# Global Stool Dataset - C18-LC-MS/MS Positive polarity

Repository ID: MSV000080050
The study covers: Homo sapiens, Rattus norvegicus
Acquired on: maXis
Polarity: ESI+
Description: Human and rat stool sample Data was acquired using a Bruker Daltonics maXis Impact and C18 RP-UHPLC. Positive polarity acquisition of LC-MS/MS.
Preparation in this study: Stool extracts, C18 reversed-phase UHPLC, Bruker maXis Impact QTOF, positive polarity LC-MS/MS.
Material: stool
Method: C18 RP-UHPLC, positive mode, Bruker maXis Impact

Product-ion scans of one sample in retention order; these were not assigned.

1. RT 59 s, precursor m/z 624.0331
• 331.9512=3
• 351.9596=2
• 373.9666=2
• 393.9695=5
• 413.9767=4
• 415.9676=2
• 455.9859=4
• 475.9921=3
• 477.9922=7
• 540.0059=15
• 558.0146=6
• 622.0294=100
• 624.0314=2

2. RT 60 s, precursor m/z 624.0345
• 331.9497=3
• 351.9578=2
• 393.9717=3
• 413.9706=3
• 415.9709=2
• 455.9883=4
• 475.9923=5
• 477.9894=6
• 540.0063=16
• 541.0056=3
• 558.0151=7
• 622.0299=100
• 624.0368=3

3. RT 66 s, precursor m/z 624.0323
• 331.9506=2
• 393.9703=4
• 413.9759=3
• 415.9706=3
• 455.9896=4
• 475.9942=4
• 477.9890=6
• 540.0055=15
• 558.0150=7
• 622.0292=100
• 624.0293=3

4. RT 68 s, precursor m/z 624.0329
• 331.9512=2
• 393.9710=5
• 413.9724=3
• 415.9759=3
• 455.9854=6
• 475.9926=4
• 477.9895=6
• 540.0070=18
• 541.0098=3
• 558.0133=6
• 622.0298=100
• 624.0326=4

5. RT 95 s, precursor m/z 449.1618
• 138.0528=8
• 166.1279=7
• 168.1015=7
• 185.1190=8
• 207.1210=8
• 222.9637=7
• 260.1154=8
• 269.0453=7
• 281.1308=7
• 300.1114=7
• 303.1009=7
• 317.1187=14
• 318.1235=7
• 449.1609=100

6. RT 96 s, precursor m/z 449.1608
• 104.0549=7
• 110.0746=7
• 135.0564=8
• 171.0801=9
• 187.1056=7
• 189.1129=7
• 209.1053=10
• 228.0109=7
• 230.1047=9
• 243.0143=9
• 317.1234=22
• 318.1108=7
• 331.2116=7
• 449.1625=100

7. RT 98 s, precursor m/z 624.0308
• 289.9405=2
• 331.9512=2
• 393.9691=4
• 413.9768=2
• 415.9684=2
• 455.9854=4
• 475.9916=4
• 477.9879=7
• 540.0065=16
• 541.0107=3
• 558.0173=6
• 622.0290=100
• 624.0285=3

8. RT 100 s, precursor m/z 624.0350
• 289.9443=2
• 331.9517=6
• 351.9595=2
• 393.9680=6
• 413.9792=3
• 455.9878=4
• 475.9956=4
• 477.9879=9
• 540.0052=18
• 541.0068=3
• 558.0181=7
• 622.0297=100
• 624.0319=3

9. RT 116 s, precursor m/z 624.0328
• 331.9523=3
• 393.9705=6
• 413.9745=2
• 415.9723=3
• 455.9866=5
• 475.9911=5
• 477.9880=9
• 540.0054=17
• 541.0121=3
• 558.0164=5
• 622.0288=100
• 624.0291=3

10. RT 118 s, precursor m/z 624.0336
• 331.9534=3
• 393.9684=5
• 413.9787=3
• 415.9714=3
• 455.9840=3
• 457.9867=2
• 475.9934=6
• 477.9877=8
• 540.0070=16
• 541.0099=2
• 558.0140=5
• 622.0285=100
• 624.0339=3

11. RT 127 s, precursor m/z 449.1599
• 110.0719=15
• 130.0652=12
• 143.8889=10
• 146.0309=10
• 166.0255=10
• 167.0207=10
• 230.1119=24
• 252.0836=10
• 254.1043=10
• 274.1227=16
• 296.9723=11
• 319.1826=12
• 337.1675=13
• 449.1636=100

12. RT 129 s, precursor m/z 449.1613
• 104.0569=14
• 135.9332=12
• 144.0844=12
• 192.0768=16
• 209.1010=12
• 221.0621=12
• 228.1009=13
• 230.1103=16
• 237.0461=13
• 259.1168=13
• 308.1702=17
• 317.1184=15
• 374.1197=12
• 449.1608=100
